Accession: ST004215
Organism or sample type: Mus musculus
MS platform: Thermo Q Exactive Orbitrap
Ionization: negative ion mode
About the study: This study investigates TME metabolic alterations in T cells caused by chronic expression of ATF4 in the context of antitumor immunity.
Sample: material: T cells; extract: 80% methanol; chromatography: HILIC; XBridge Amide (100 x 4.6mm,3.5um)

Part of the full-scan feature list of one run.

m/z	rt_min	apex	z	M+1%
742.0717	13.49	4.4e4	-	-
158.9118	13.49	2.9e4	-	-
185.1182	13.49	2.9e4	-	-
425.0806	13.49	2.9e4	-	-
130.0832	13.52	3.7e5	-	-
504.9430	13.52	3.5e5	1	15
78.9592	13.52	2.8e5	-	-
141.0120	13.52	1.9e5	-	-
251.9615	13.52	1.6e5	2	15
564.9529	13.52	1.1e5	-	-
526.9248	13.52	8.5e4	-	-
173.0932	13.52	4.4e4	-	-
129.7771	13.52	3.8e4	-	-
159.0298	13.52	3.8e4	-	-
234.1078	13.52	3.5e4	-	-
542.8982	13.52	3.2e4	-	-
131.2289	13.52	3.1e4	-	-
189.0670	13.52	3.0e4	-	-
586.9346	13.52	2.9e4	-	-
133.0142	13.55	4.6e5	-	-
240.9769	13.55	4.1e5	-	-
281.9720	13.55	3.1e5	2	22
241.4785	13.55	4.4e4	-	-
116.0852	13.58	3.3e4	-	-
178.0508	13.58	2.8e4	-	-
143.1075	13.58	2.6e4	-	-
633.1290	13.61	2.2e5	1	21
130.1268	13.61	1.9e5	-	-
119.0307	13.61	8.3e4	-	-
655.1110	13.61	6.2e4	-	-
649.1025	13.61	5.6e4	-	-
282.9707	13.61	4.0e4	-	-
112.0517	13.61	3.3e4	-	-
89.0471	13.63	1.8e5	-	-
165.0192	13.63	1.2e5	-	-
520.9166	13.63	6.6e4	-	-
224.1040	13.63	5.0e4	-	-
181.0619	13.63	3.4e4	-	-
130.0823	13.66	4.8e5	-	-
89.0217	13.66	3.9e5	-	-
116.0676	13.66	1.5e5	-	-
130.1041	13.66	1.1e5	-	-
89.0150	13.66	9.3e4	-	-
146.1017	13.66	8.4e4	-	-
140.9987	13.66	4.2e4	-	-
141.0374	13.66	3.3e4	-	-
131.0542	13.66	2.6e4	-	-
92.0346	13.69	4.6e5	-	-
89.0342	13.69	7.4e4	-	-
250.9815	13.69	3.6e4	-	-
293.1257	13.69	2.8e4	-	-
90.0307	13.72	3.3e4	-	-
118.8989	13.72	3.1e4	-	-
100.0402	13.72	2.9e4	-	-
127.0013	13.75	2.4e5	-	-
129.9330	13.75	1.4e5	-	-
60.0191	13.75	5.6e4	-	-
140.8427	13.75	5.2e4	-	-
92.9280	13.75	3.9e4	-	-
138.0563	13.75	2.6e4	-	-
89.0017	13.78	1.9e5	-	-
130.0468	13.78	1.8e5	-	-
146.0248	13.78	6.3e4	-	-
101.0607	13.78	4.8e4	-	-
115.9416	13.78	4.8e4	-	-
131.0763	13.78	4.2e4	-	-
130.1285	13.80	1.2e5	-	-
159.0855	13.80	8.8e4	-	-
197.0930	13.80	4.8e4	-	-
172.0616	13.80	3.3e4	-	-
118.0227	13.80	3.1e4	-	-
113.0608	13.80	2.6e4	-	-
141.1927	13.83	1.0e5	-	-
173.0720	13.83	2.7e4	-	-
92.0346	13.86	4.9e5	-	-
181.0912	13.86	3.1e4	-	-
129.0192	13.89	1.2e5	-	-
130.0707	13.89	9.1e4	-	-
129.0606	13.89	4.6e4	-	-
128.0306	13.89	4.5e4	-	-
90.0299	13.89	3.4e4	-	-
116.0577	13.89	3.4e4	-	-
317.1831	13.89	3.1e4	-	-
156.0779	13.89	2.6e4	-	-
116.0760	13.92	1.5e5	-	-
89.0152	13.92	1.1e5	-	-
89.0349	13.92	9.2e4	-	-
130.0968	13.92	9.1e4	-	-
119.0393	13.92	8.7e4	-	-
145.0408	13.92	3.6e4	-	-
207.0508	13.92	3.0e4	-	-
133.0948	13.92	2.6e4	-	-
88.9360	13.95	2.4e5	-	-
89.0436	13.95	5.2e4	-	-
157.1234	13.95	3.8e4	-	-
180.0777	13.95	3.6e4	-	-
88.8490	13.95	3.2e4	-	-
233.1544	13.95	3.1e4	-	-
89.2011	13.95	3.0e4	-	-
123.9020	13.95	2.8e4	-	-
141.0123	13.97	1.3e5	-	-
131.0927	13.97	1.2e5	-	-
124.0509	13.97	3.6e4	-	-
173.1182	13.97	3.0e4	-	-
257.1617	13.97	2.9e4	-	-
129.0193	14.00	1.3e5	-	-
130.0658	14.00	4.3e4	-	-
167.0461	14.00	3.1e4	-	-
89.0473	14.03	2.0e5	-	-
141.0303	14.03	5.5e4	-	-
519.9319	14.03	3.4e4	-	-
203.1037	14.03	2.8e4	-	-
116.0678	14.06	1.5e5	-	-
150.0312	14.06	5.7e4	-	-
192.0876	14.06	3.9e4	-	-
99.0450	14.06	3.1e4	-	-
108.0455	14.06	3.1e4	-	-
293.4854	14.06	2.9e4	-	-
481.9772	14.09	4.4e5	1	9
130.0512	14.09	3.2e5	-	-
89.1127	14.09	3.2e5	-	-
130.2428	14.09	2.9e5	-	-
88.9374	14.09	1.8e5	-	-
402.0110	14.09	1.7e5	-	-
240.4847	14.09	1.3e5	-	-
89.0352	14.09	1.1e5	-	-
187.1340	14.09	3.4e4	-	-
85.0661	14.09	3.3e4	-	-
179.0825	14.09	3.1e4	-	-
525.9409	14.09	3.1e4	-	-
78.9861	14.09	2.9e4	-	-
563.9687	14.09	2.9e4	-	-
128.1876	14.09	2.8e4	-	-
127.0013	14.11	1.8e5	-	-
281.4800	14.11	1.5e5	2	22
503.9590	14.11	1.1e5	-	-
149.0244	14.11	3.0e4	-	-
181.0912	14.11	2.9e4	-	-
60.0196	14.14	5.6e4	-	-
167.0825	14.14	3.0e4	-	-
130.0476	14.17	1.9e5	-	-
146.9833	14.17	2.6e4	-	-
89.0020	14.20	2.2e5	-	-
129.0605	14.20	4.4e4	-	-
120.0383	14.23	4.7e5	-	-
89.0219	14.23	4.0e5	-	-
89.0462	14.23	1.1e5	-	-
112.0404	14.23	9.4e4	-	-
134.0538	14.23	2.9e4	-	-
137.9963	14.23	2.8e4	-	-
130.0831	14.26	3.7e5	-	-
157.9942	14.26	1.8e5	-	-
157.0618	14.26	9.7e4	-	-
130.1054	14.26	7.6e4	-	-
135.0662	14.26	3.5e4	-	-
241.0750	14.26	3.5e4	-	-
180.0414	14.26	3.2e4	-	-
160.9115	14.26	3.2e4	-	-
241.1193	14.26	3.2e4	-	-
156.9842	14.26	2.7e4	-	-
132.0568	14.26	2.6e4	-	-
141.0225	14.28	1.0e5	-	-
123.0200	14.28	3.2e4	-	-
88.9361	14.31	2.3e5	-	-
89.0343	14.31	1.0e5	-	-
119.0393	14.31	8.6e4	-	-
146.0458	14.31	5.3e4	-	-
166.0590	14.31	4.7e4	-	-
129.0608	14.31	4.6e4	-	-
171.1390	14.31	4.4e4	-	-
103.0149	14.31	4.3e4	-	-
126.0197	14.31	4.1e4	-	-
60.0199	14.31	3.3e4	-	-
206.0821	14.31	3.0e4	-	-
99.0087	14.31	2.7e4	-	-
88.9374	14.34	1.6e5	-	-
129.9332	14.34	1.4e5	-	-
199.1088	14.34	1.4e5	-	-
130.1035	14.34	1.0e5	-	-
269.2484	14.34	5.5e4	-	-
141.0630	14.34	4.2e4	-	-
116.0857	14.34	3.9e4	-	-
138.0562	14.34	3.0e4	-	-
158.9890	14.37	2.6e5	-	-
150.0396	14.37	5.8e4	-	-
118.9998	14.37	3.7e4	-	-
202.0261	14.37	2.8e4	-	-
224.0232	14.37	2.6e4	-	-
271.4724	14.40	1.2e5	2	26
123.0280	14.40	1.1e5	-	-
543.9644	14.40	8.1e4	-	-
260.4878	14.40	8.0e4	-	-
522.9858	14.40	5.3e4	-	-
90.0307	14.40	4.0e4	-	-
110.0359	14.40	3.6e4	-	-
603.9750	14.40	3.1e4	-	-
178.0510	14.42	3.0e4	-	-
301.4832	14.45	1.9e5	2	28
115.0037	14.45	5.6e4	-	-
138.0196	14.45	5.6e4	-	-
